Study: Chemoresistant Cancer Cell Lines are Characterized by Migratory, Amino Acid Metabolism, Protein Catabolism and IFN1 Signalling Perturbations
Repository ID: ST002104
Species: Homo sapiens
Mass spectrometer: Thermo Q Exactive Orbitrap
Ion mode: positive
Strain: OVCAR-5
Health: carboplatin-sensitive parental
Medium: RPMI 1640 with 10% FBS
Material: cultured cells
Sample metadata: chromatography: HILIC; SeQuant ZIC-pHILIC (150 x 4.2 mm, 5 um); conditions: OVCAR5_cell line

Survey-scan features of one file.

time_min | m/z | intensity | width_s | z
18.52 | 160.9015 | 4.5e6 | 93 | -
18.73 | 230.9902 | 4.2e6 | 15 | -
18.76 | 174.8866 | 4.6e6 | 11 | -
18.78 | 250.0509 | 1.5e7 | 82 | -
18.79 | 212.8424 | 5.1e6 | 12 | -
18.96 | 491.2996 | 6.9e6 | 62 | -
18.99 | 176.8754 | 5.3e7 | 53 | -
19.00 | 94.9298 | 2.1e7 | 61 | -
19.00 | 314.7873 | 4.3e6 | 37 | -
19.02 | 178.8734 | 1.2e7 | 51 | -
19.02 | 276.8315 | 5.6e6 | 50 | -
19.02 | 232.8417 | 5.1e6 | 47 | -
19.08 | 376.7877 | 4.4e6 | 45 | -
19.14 | 338.8319 | 4.1e6 | 49 | -
19.26 | 359.2372 | 8.0e6 | 76 | -
19.26 | 104.1072 | 4.7e6 | 32 | -
19.28 | 680.5140 | 4.3e6 | 235 | -
19.68 | 131.1180 | 2.0e7 | 29 | -
20.12 | 373.2332 | 1.0e7 | 328 | -
20.20 | 322.0767 | 9.4e6 | 7 | 1
20.46 | 175.1442 | 6.8e6 | 14 | 1
20.71 | 203.1503 | 4.0e7 | 15 | 1
20.82 | 189.1599 | 2.2e7 | 13 | -
21.16 | 115.0868 | 8.7e6 | 14 | 1
21.17 | 133.0973 | 7.3e7 | 14 | 1
21.17 | 116.0708 | 3.3e7 | 14 | 1
21.21 | 246.1812 | 2.0e7 | 11 | 1
21.38 | 343.1446 | 6.2e6 | 70 | -
21.91 | 130.0864 | 4.8e6 | 14 | 1
21.96 | 147.1129 | 2.1e7 | 14 | 1
23.20 | 176.1159 | 5.2e6 | 26 | -
23.21 | 175.1190 | 4.6e8 | 27 | 1
23.25 | 386.2066 | 5.7e6 | 28 | 1
23.28 | 219.1088 | 6.9e6 | 23 | -
23.29 | 185.1273 | 7.5e6 | 26 | -
24.20 | 137.0711 | 6.1e7 | 57 | 1
27.01 | 413.7783 | 6.3e6 | 8 | 1
27.04 | 130.9666 | 1.5e7 | 9 | 1
27.06 | 212.0951 | 1.5e8 | 180 | 1
27.09 | 308.0911 | 5.6e6 | 12 | 1
27.16 | 288.2532 | 1.2e7 | 24 | 1
27.18 | 279.1591 | 5.3e6 | 12 | 1
27.19 | 276.1957 | 1.1e7 | 26 | 1
27.21 | 341.7639 | 5.2e6 | 43 | 2
27.22 | 341.2624 | 2.8e7 | 44 | 1
27.29 | 340.2593 | 3.1e8 | 43 | 2
27.38 | 272.2332 | 4.5e6 | 40 | -
27.44 | 498.4015 | 6.5e6 | 34 | 1
27.44 | 400.2443 | 4.7e6 | 41 | 1
27.45 | 453.3436 | 5.6e8 | 35 | 1
27.45 | 470.3702 | 2.1e8 | 35 | 1
27.47 | 227.1754 | 2.6e8 | 40 | 1
27.47 | 698.5437 | 6.5e6 | 30 | 1
27.47 | 383.2173 | 4.6e6 | 38 | -
27.50 | 696.5375 | 6.2e7 | 34 | -
27.50 | 472.3764 | 1.1e7 | 31 | 1
27.51 | 475.3256 | 7.7e6 | 26 | -
27.53 | 701.4928 | 1.2e7 | 25 | 1
27.54 | 679.5108 | 2.4e8 | 33 | 1
27.56 | 697.5406 | 2.6e7 | 33 | -
27.57 | 453.8453 | 1.2e7 | 40 | -
27.96 | 105.9537 | 7.9e6 | 8 | -
28.06 | 105.9536 | 1.2e7 | 6 | -
28.14 | 105.9537 | 1.5e7 | 5 | 1
28.15 | 145.0014 | 5.4e6 | 5 | -
28.32 | 145.0006 | 4.8e6 | 5 | -
28.49 | 145.0006 | 1.1e7 | 5 | -
28.49 | 144.9614 | 9.8e6 | 9 | -
28.49 | 146.9575 | 4.2e6 | 6 | -
28.58 | 330.1235 | 7.4e6 | 91 | -
28.61 | 145.0015 | 9.0e6 | 7 | -
28.63 | 147.0000 | 4.3e6 | 9 | -
28.69 | 145.0271 | 5.5e6 | 26 | -
28.73 | 121.9663 | 1.6e7 | 86 | -
28.77 | 144.9651 | 9.4e6 | 14 | -
28.77 | 146.9619 | 4.5e6 | 23 | -
28.78 | 144.9976 | 1.1e7 | 11 | -
28.78 | 146.9960 | 5.1e6 | 11 | -
28.78 | 145.0082 | 4.7e6 | 5 | -
28.78 | 146.9565 | 4.5e6 | 9 | -
28.80 | 123.9644 | 8.0e6 | 73 | -
28.84 | 105.9537 | 3.7e7 | 117 | -
28.84 | 144.9939 | 1.6e7 | 107 | -
28.84 | 146.9917 | 6.6e6 | 106 | -
28.84 | 144.9349 | 5.1e6 | 30 | -
28.86 | 144.9870 | 2.6e7 | 93 | -
28.86 | 146.9853 | 8.8e6 | 58 | -
28.86 | 144.9586 | 6.9e6 | 5 | -
28.87 | 145.0026 | 1.4e7 | 10 | -
28.87 | 144.9663 | 8.1e6 | 5 | -
28.87 | 147.0011 | 6.4e6 | 10 | -
28.87 | 475.3256 | 6.3e6 | 87 | -
28.92 | 144.9822 | 1.6e9 | 118 | 1
28.92 | 103.9555 | 8.1e7 | 114 | -
28.93 | 147.9774 | 5.9e6 | 104 | -
28.93 | 224.9143 | 5.8e6 | 46 | -
28.95 | 145.9791 | 1.2e7 | 108 | -
28.99 | 226.9127 | 5.7e6 | 47 | -
29.04 | 147.9835 | 3.3e7 | 118 | -
29.05 | 144.9912 | 1.7e7 | 111 | -
29.05 | 144.9379 | 4.7e6 | 14 | -
29.15 | 144.9701 | 1.1e7 | 80 | -
29.15 | 145.0048 | 7.8e6 | 7 | -
29.24 | 144.9618 | 8.4e6 | 12 | -
29.36 | 144.9578 | 4.3e6 | 10 | -
29.38 | 147.0018 | 4.6e6 | 10 | -
29.39 | 144.9663 | 6.5e6 | 10 | -
29.50 | 144.9351 | 4.8e6 | 37 | -
29.60 | 146.9566 | 4.1e6 | 3 | -
29.62 | 145.0009 | 1.1e7 | 5 | -
29.62 | 144.9602 | 8.9e6 | 5 | -
29.62 | 146.9994 | 4.9e6 | 5 | -
29.62 | 145.0071 | 4.1e6 | 9 | -
29.72 | 144.9638 | 7.2e6 | 23 | -
29.85 | 145.0053 | 5.2e6 | 9 | -
29.88 | 144.9602 | 4.3e6 | 11 | -
30.14 | 144.9755 | 4.4e6 | 9 | -
30.39 | 145.0008 | 5.5e6 | 4 | -
30.44 | 145.0046 | 4.0e6 | 7 | -
30.59 | 144.9615 | 4.0e6 | 6 | -
30.67 | 145.0012 | 6.5e6 | 4 | -
30.77 | 145.0015 | 6.7e6 | 5 | -
30.77 | 144.9593 | 4.4e6 | 5 | -
30.86 | 144.9632 | 4.7e6 | 5 | -
31.11 | 144.9608 | 4.2e6 | 4 | -
31.20 | 144.9624 | 5.8e6 | 8 | -
31.20 | 145.0052 | 4.6e6 | 4 | -
